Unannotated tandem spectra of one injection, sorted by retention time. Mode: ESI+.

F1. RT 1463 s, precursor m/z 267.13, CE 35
<5%: m/z 193.1013 221.2012 250.2630 258.1188
5-25%: m/z 120.0283
>25%: m/z 249.0782

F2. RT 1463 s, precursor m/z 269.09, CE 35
<5%: m/z 161.0236 185.1452 203.0642 209.1574 228.1180
5-25%: m/z 181.9767 223.1668 259.9577
>25%: m/z 136.9032 251.2359

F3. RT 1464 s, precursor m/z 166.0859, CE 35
5-25%: m/z 148.9463
>25%: m/z 119.9698

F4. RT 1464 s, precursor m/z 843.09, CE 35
5-25%: m/z 544.3896 689.9748
>25%: m/z 227.9783 678.6821 722.1276 805.2355

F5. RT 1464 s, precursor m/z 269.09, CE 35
<5%: m/z 109.9893 191.0449 241.0406 259.8208 262.9220
5-25%: m/z 182.2133 222.9427 227.0784 228.0521
>25%: m/z 136.9539 251.1621

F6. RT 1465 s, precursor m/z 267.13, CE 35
5-25%: m/z 119.9336
>25%: m/z 249.0569

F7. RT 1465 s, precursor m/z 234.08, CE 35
5-25%: m/z 144.9606 157.9498 170.0209 188.0339 192.8484 198.0520 217.1330
>25%: m/z 216.0833

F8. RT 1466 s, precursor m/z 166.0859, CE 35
<5%: m/z 147.7906
5-25%: m/z 148.9070
>25%: m/z 119.9398

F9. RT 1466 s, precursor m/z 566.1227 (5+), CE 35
5-25%: m/z 413.2577 498.1286 540.8506 600.5169 616.3104 618.0085 642.9323 652.3017 663.5436 687.2917 1854.3240 1982.2269 1998.8246
>25%: m/z 540.0947 599.8637 719.8687 1874.4397 1949.2128

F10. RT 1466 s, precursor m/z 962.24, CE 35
5-25%: m/z 455.0794 546.2974 872.8020
>25%: m/z 431.1718 694.1095 731.5580 904.0378

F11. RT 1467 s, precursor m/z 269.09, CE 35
<5%: m/z 181.9337 197.0150 245.7828 248.9566
5-25%: m/z 222.9501 227.8288 241.1744 260.1126
>25%: m/z 137.0596 251.0717

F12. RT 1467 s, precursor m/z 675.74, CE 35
<5%: m/z 578.2477
5-25%: m/z 328.3412 413.0284 469.2012 473.1365 500.2420 510.0133 512.8580 544.1184 545.3791 558.1364 565.3681 626.4764
>25%: m/z 528.4246 620.8668 625.2187 639.6997 640.4124

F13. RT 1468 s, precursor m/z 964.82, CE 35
>25%: m/z 470.2662 856.1791 862.4077

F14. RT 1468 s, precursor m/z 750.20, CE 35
5-25%: m/z 420.1354 528.0764 651.8764 682.2194 731.9543
>25%: m/z 720.6148 731.3480

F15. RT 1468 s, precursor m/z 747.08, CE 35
<5%: m/z 714.0014
5-25%: m/z 714.8243
>25%: m/z 708.6639

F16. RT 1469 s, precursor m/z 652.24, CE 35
<5%: m/z 310.2481 615.9731
5-25%: m/z 472.1936 614.4901
>25%: m/z 634.2373

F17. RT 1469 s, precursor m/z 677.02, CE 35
5-25%: m/z 481.2073 507.0573 659.0515
>25%: m/z 390.1210 512.2619 515.3709 582.5014 605.5780

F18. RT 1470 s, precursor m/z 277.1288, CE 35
<5%: m/z 137.9178 210.0357
5-25%: m/z 109.9161 156.0415 192.0347 215.1608 235.2001
>25%: m/z 231.0858 259.1607

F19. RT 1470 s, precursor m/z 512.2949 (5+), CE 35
5-25%: m/z 413.2447 431.1564 446.7346 486.7625 574.3599 575.9039 598.1561 652.3197 1896.6477 1938.4657 1955.3868 1989.6570 1996.4827
>25%: m/z 473.0557 532.8278 550.6411 630.3881 1906.2958

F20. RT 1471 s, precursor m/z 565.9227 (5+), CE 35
5-25%: m/z 412.5131 581.1129 639.8990 720.2263 1872.7892 1903.0939 1915.4144 1941.8278 1973.7375 1989.4611 1995.8170
>25%: m/z 540.2582 600.3441 1908.5448 1916.1451 1958.8538 1969.2341 1975.9801

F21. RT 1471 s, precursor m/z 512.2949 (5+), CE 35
<5%: m/z 1969.1381
5-25%: m/z 410.7050 431.0703 446.2745 486.6540 574.3846 575.7608 597.9235 630.2604 652.2444 1891.1580 1946.3297 1948.1969 1986.5569
>25%: m/z 473.0755 532.8228 550.5757 1847.8549

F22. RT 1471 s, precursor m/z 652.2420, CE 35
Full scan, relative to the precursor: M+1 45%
<5%: m/z 310.3101 444.5102 618.2576
5-25%: m/z 472.2963 616.2761 630.9594
>25%: m/z 634.1903

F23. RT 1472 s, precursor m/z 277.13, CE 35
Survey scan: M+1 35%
<5%: m/z 138.0258 209.9456
5-25%: m/z 109.9157 155.9337 192.0085 215.1928 235.2445
>25%: m/z 231.1825 259.1403

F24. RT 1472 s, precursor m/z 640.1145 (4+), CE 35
<5%: m/z 1928.1721 1957.5543
5-25%: m/z 413.2912 550.7318 710.8926 1715.4285 1761.9846 1922.0530 1949.4261 1975.0598 1975.8319 1976.9784 1979.1448
>25%: m/z 710.0788 1917.7404 1967.2257 1978.4703 1999.4576

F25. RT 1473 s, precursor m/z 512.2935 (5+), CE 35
5-25%: m/z 431.0343 483.1526 486.9180 575.8846 598.0387 652.1713 1912.9773 1958.0992 1968.0355 1991.2599 1993.1454 1994.4852
>25%: m/z 473.1369 532.8799 550.6555 630.4704 1955.2987 1999.7810

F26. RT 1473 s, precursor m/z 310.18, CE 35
<5%: m/z 95.0685 116.0057 166.9490 262.8008 264.2715 264.9248 277.8906 292.9969 300.7599 301.6960
5-25%: m/z 125.8547 252.0178 270.1544
>25%: m/z 195.0442 213.1203 292.1967

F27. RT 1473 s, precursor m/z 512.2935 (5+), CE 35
<5%: m/z 431.1668
5-25%: m/z 410.7379 413.2278 446.3441 483.0333 486.9666 490.9349 574.4276 575.8503 597.9391 652.3140 1705.9503 1786.3059
>25%: m/z 473.1057 532.8808 550.6201 630.3358 1916.7738

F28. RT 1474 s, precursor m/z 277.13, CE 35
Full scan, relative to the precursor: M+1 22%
<5%: m/z 187.0780 221.1006 261.0244
5-25%: m/z 156.0597 191.9058 210.0530 215.2076 235.1674
>25%: m/z 231.0821 259.1536

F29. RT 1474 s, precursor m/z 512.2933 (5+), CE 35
5-25%: m/z 413.0858 486.8519 574.3203 575.9688 598.1732 652.3965 1905.2196 1908.8048 1984.2509 1987.1326
>25%: m/z 473.1483 533.0212 550.7597 630.3770 1958.8156 1968.7462 1976.7169 1996.8909

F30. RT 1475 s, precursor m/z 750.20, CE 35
5-25%: m/z 226.1624 478.2225 524.2916 546.3199 554.0665 570.1191 572.9654 603.3668 686.2813 701.9398
>25%: m/z 597.7513 665.3724 690.5898 698.7658 703.0999 707.7307 708.3751 731.9266

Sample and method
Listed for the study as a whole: food metagenome, blank sample
MS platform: LTQ-FT (Thermo Fisher Scientific)
This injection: food: Pork sausage Vienna; organism: food metagenome
Dataset: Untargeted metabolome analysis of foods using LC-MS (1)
